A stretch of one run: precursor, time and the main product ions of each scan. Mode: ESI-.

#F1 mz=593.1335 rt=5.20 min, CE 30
n              MZ             intensity (%)
1              209.046        100

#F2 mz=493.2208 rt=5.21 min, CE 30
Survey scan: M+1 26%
n              MZ             intensity (%)
1              249.186        26
2              281.211        18
3              293.175        100
4              325.208        46

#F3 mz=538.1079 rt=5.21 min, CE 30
n              MZ             intensity (%)
1              376.074        100

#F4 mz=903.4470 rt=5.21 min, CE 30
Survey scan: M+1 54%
n              MZ             intensity (%)
1              903.449        100

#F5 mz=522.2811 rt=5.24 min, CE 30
n              MZ             intensity (%)
1              161.024        71
2              430.230        100
3              522.282        86

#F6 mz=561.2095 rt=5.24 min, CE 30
n              MZ             intensity (%)
1              161.024        64
2              191.057        22
3              249.183        29
4              293.176        68
5              325.202        100

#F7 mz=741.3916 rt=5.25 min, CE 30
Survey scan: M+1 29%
n              MZ             intensity (%)
1              476.397        6
2              595.334        9
3              741.392        100

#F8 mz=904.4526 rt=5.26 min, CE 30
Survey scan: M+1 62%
n              MZ             intensity (%)
1              904.444        100

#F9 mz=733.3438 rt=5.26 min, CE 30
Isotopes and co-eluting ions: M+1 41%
n              MZ             intensity (%)
1              689.357        100

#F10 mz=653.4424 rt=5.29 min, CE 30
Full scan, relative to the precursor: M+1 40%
n              MZ             intensity (%)
1              653.444        100

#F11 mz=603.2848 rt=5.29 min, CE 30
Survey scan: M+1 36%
n              MZ             intensity (%)
1              161.025        79
2              603.283        100

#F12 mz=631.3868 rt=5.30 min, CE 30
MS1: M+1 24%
n              MZ             intensity (%)
1              631.384        100

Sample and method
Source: Ipomoea batatas
Instrument: Shimadzu LCMS-9030
Study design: Leaf metabolite profiles of four sweet potato cultivars grown in a randomized block trial in South Africa were compared by untargeted LC-MS. The aim was to find biochemical differences between cultivars.
Material: leaves
Method: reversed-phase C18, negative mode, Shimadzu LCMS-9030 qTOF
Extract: 80% methanol
Strain: Jane
Sample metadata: chromatography: Reversed phase; Shim pack Velox C18 (100 x 2.1 mm, 2.7 um)
Title: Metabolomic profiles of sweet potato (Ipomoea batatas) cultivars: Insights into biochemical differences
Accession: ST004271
